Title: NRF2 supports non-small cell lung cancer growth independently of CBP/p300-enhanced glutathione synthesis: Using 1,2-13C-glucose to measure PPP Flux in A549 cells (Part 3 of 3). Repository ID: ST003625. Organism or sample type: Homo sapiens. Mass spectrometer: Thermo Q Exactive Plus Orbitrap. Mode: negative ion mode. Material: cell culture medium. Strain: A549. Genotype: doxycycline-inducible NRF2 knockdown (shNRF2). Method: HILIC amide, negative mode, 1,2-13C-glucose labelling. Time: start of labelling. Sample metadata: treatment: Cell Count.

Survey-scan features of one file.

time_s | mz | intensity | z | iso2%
261 | 131.034 | 1.4e5 | - | -
261 | 273.388 | 1.1e5 | - | -
261 | 100.003 | 1.1e5 | - | -
261 | 282.719 | 2.3e5 | - | -
261 | 381.882 | 1.6e5 | - | -
261 | 116.923 | 1.2e5 | - | -
261 | 410.083 | 1.7e6 | 2 | -
261 | 364.070 | 1.1e6 | - | -
261 | 372.062 | 4.7e5 | 2 | -
261 | 116.933 | 4.0e5 | - | -
261 | 282.385 | 2.6e5 | - | -
261 | 174.992 | 2.5e5 | - | -
261 | 375.061 | 1.3e5 | - | -
261 | 273.053 | 1.3e5 | - | -
261 | 343.059 | 9.8e5 | 2 | -
261 | 125.899 | 2.3e5 | - | -
261 | 72.992 | 1.8e5 | - | -
261 | 234.872 | 1.8e5 | - | -
261 | 284.056 | 1.4e5 | - | -
262 | 424.081 | 1.2e6 | 1 | -
262 | 356.049 | 6.4e5 | 2 | -
262 | 155.063 | 1.0e5 | - | -
262 | 225.004 | 9.8e4 | - | -
262 | 121.028 | 5.8e5 | 1 | -
262 | 159.938 | 2.4e5 | - | -
262 | 417.073 | 2.3e5 | - | -
262 | 371.066 | 1.3e5 | - | -
262 | 218.963 | 9.8e4 | - | -
262 | 364.572 | 3.4e5 | - | -
262 | 162.893 | 2.0e5 | - | -
262 | 344.062 | 1.8e5 | - | -
262 | 418.080 | 1.4e5 | - | -
262 | 416.086 | 1.1e5 | - | -
262 | 159.893 | 1.1e5 | - | -
262 | 132.922 | 1.1e6 | - | -
262 | 125.899 | 2.1e5 | - | -
262 | 238.870 | 1.9e5 | - | -
262 | 133.923 | 1.5e5 | - | -
263 | 88.987 | 5.1e5 | - | -
263 | 424.583 | 4.2e5 | - | -
263 | 419.089 | 3.8e5 | - | -
263 | 99.924 | 3.4e5 | - | -
263 | 116.923 | 2.1e5 | - | -
263 | 239.871 | 1.2e5 | - | -
263 | 242.873 | 1.1e5 | - | -
263 | 228.705 | 1.0e5 | - | -
263 | 156.894 | 9.8e4 | - | -
263 | 240.871 | 2.8e5 | - | -
263 | 370.731 | 2.8e5 | - | -
263 | 237.871 | 1.9e5 | - | -
263 | 100.932 | 1.6e5 | - | -
263 | 248.987 | 1.6e5 | - | -
263 | 238.950 | 1.5e5 | - | -
263 | 363.555 | 1.4e5 | - | -
263 | 416.420 | 1.0e5 | - | -
263 | 237.030 | 1.5e5 | - | -
263 | 116.024 | 1.1e5 | - | -
264 | 248.960 | 1.4e5 | - | -
264 | 142.517 | 1.3e6 | - | -
264 | 283.789 | 1.1e5 | - | -
264 | 557.593 | 2.3e5 | - | -
264 | 143.915 | 1.7e5 | - | -
264 | 249.100 | 1.4e5 | - | -
264 | 226.875 | 1.3e5 | - | -
264 | 456.996 | 1.0e5 | - | -
264 | 184.052 | 1.3e5 | - | -
265 | 167.877 | 3.8e5 | - | -
265 | 153.007 | 2.5e5 | - | -
265 | 125.898 | 2.0e5 | - | -
265 | 345.025 | 1.7e5 | - | -
265 | 383.881 | 1.7e5 | - | -
265 | 284.268 | 1.6e5 | - | -
265 | 117.055 | 1.3e5 | - | -
265 | 158.993 | 1.3e5 | - | -
265 | 236.870 | 1.2e5 | - | -
265 | 285.041 | 1.3e6 | 1 | -
265 | 175.002 | 8.6e5 | - | -
265 | 205.012 | 6.6e5 | 2 | -
265 | 314.930 | 5.3e5 | - | -
265 | 213.974 | 3.0e5 | - | -
265 | 212.995 | 2.9e5 | - | -
265 | 197.060 | 2.5e5 | - | -
265 | 116.923 | 2.1e5 | - | -
265 | 283.538 | 1.8e5 | - | -
265 | 130.991 | 1.6e5 | - | -
265 | 240.043 | 1.2e5 | - | -
265 | 420.092 | 1.1e5 | - | -
265 | 169.992 | 1.0e5 | - | -
265 | 351.012 | 1.3e6 | 1 | -
265 | 371.058 | 1.1e6 | 3 | -
265 | 241.051 | 7.4e5 | - | -
265 | 115.920 | 4.1e5 | - | -
265 | 378.386 | 3.8e5 | - | -
265 | 206.500 | 1.9e5 | 2 | -
265 | 165.515 | 1.8e5 | - | -
265 | 141.011 | 1.4e5 | - | -
265 | 253.997 | 1.1e5 | - | -
265 | 191.000 | 1.0e5 | - | -
265 | 174.933 | 2.4e5 | - | -
265 | 172.008 | 1.9e5 | - | -
265 | 248.846 | 1.3e5 | - | -
265 | 128.018 | 9.7e4 | - | -
266 | 116.931 | 3.5e5 | - | -
266 | 175.503 | 1.8e5 | - | -
266 | 167.015 | 1.0e5 | - | -
266 | 165.013 | 8.6e5 | - | -
266 | 332.039 | 1.7e5 | - | -
266 | 278.293 | 1.1e5 | - | -
266 | 356.395 | 1.9e5 | - | -
266 | 82.258 | 1.2e5 | - | -
266 | 242.054 | 1.2e5 | - | -
266 | 295.920 | 9.4e4 | - | -
266 | 96.968 | 1.2e6 | - | -
266 | 142.943 | 1.2e5 | - | -
266 | 155.063 | 1.0e5 | - | -
266 | 192.990 | 9.4e4 | - | -
267 | 378.720 | 2.9e5 | - | -
267 | 116.968 | 2.1e5 | - | -
267 | 141.070 | 1.6e5 | - | -
267 | 142.070 | 1.4e5 | - | -
267 | 249.100 | 1.2e5 | - | -
267 | 62.003 | 1.7e5 | - | -
267 | 244.961 | 1.0e5 | - | -
267 | 116.933 | 5.5e5 | - | -
267 | 407.008 | 1.0e5 | - | -
267 | 311.296 | 9.8e4 | - | -
268 | 730.132 | 2.7e5 | 1 | -
268 | 343.046 | 2.1e5 | - | -
268 | 386.545 | 1.6e5 | 2 | -
268 | 276.583 | 1.3e5 | - | -
268 | 369.097 | 1.0e5 | - | -
268 | 367.566 | 1.6e5 | - | -
268 | 328.071 | 1.4e5 | - | -
268 | 328.836 | 1.3e5 | - | -
268 | 418.079 | 1.1e5 | - | -
268 | 126.904 | 1.0e5 | - | -
268 | 375.553 | 1.6e6 | 2 | -
268 | 365.565 | 1.4e6 | - | -
268 | 557.092 | 2.7e5 | - | -
268 | 116.886 | 2.3e5 | - | -
268 | 248.846 | 1.2e5 | - | -
268 | 160.892 | 1.1e5 | - | -
268 | 150.013 | 1.1e5 | - | -
268 | 194.818 | 9.5e4 | - | -
268 | 342.567 | 3.8e5 | - | -
268 | 278.293 | 1.7e5 | - | -
268 | 298.577 | 1.3e5 | - | -
268 | 148.906 | 1.0e5 | - | -
269 | 125.899 | 2.4e5 | - | -
269 | 370.061 | 2.4e5 | - | -
269 | 116.923 | 2.2e5 | - | -
269 | 101.060 | 1.4e5 | - | -
269 | 414.525 | 1.1e5 | - | -
269 | 327.087 | 1.0e5 | - | -
269 | 178.972 | 1.8e5 | - | -
269 | 320.572 | 1.8e5 | - | -
269 | 347.735 | 1.3e5 | - | -
269 | 227.165 | 9.4e4 | - | -
269 | 242.706 | 7.7e5 | 3 | -
269 | 329.050 | 3.4e5 | - | -
269 | 366.067 | 3.1e5 | - | -
269 | 228.042 | 1.6e5 | - | -
269 | 164.019 | 1.5e5 | - | -
270 | 125.042 | 7.4e5 | - | -
270 | 378.720 | 2.7e5 | - | -
270 | 370.395 | 9.4e4 | - | -
270 | 237.952 | 3.7e5 | - | -
270 | 310.036 | 2.0e5 | - | -
270 | 389.396 | 1.8e5 | - | -
270 | 278.042 | 1.7e5 | - | -
270 | 164.079 | 1.3e5 | - | -
270 | 447.084 | 1.3e5 | - | -
270 | 116.933 | 4.6e5 | - | -
270 | 382.069 | 4.0e5 | - | -
270 | 343.069 | 2.0e5 | - | -
270 | 60.031 | 1.6e5 | - | -
270 | 189.040 | 1.5e5 | - | -
270 | 141.070 | 1.3e5 | - | -
270 | 249.100 | 1.3e5 | - | -
270 | 194.993 | 1.0e5 | - | -
270 | 169.877 | 3.2e5 | - | -
270 | 584.597 | 1.5e5 | - | -
270 | 305.044 | 1.0e5 | - | -
271 | 376.741 | 3.1e5 | - | -
271 | 113.023 | 1.2e5 | - | -
271 | 116.024 | 1.1e5 | - | -
271 | 156.000 | 7.9e5 | - | -
271 | 362.733 | 5.4e5 | 3 | -
271 | 265.043 | 3.4e5 | - | -
271 | 180.006 | 1.5e5 | - | -
271 | 354.087 | 1.2e5 | - | -
271 | 381.734 | 5.0e5 | 1 | 31
271 | 355.557 | 2.0e5 | - | -
271 | 574.108 | 1.6e5 | - | -
271 | 248.987 | 1.6e5 | - | -
271 | 277.043 | 1.2e5 | - | -
271 | 132.867 | 1.1e5 | - | -
271 | 141.021 | 1.1e5 | - | -
271 | 176.843 | 1.0e5 | - | -
272 | 60.018 | 4.3e5 | - | -
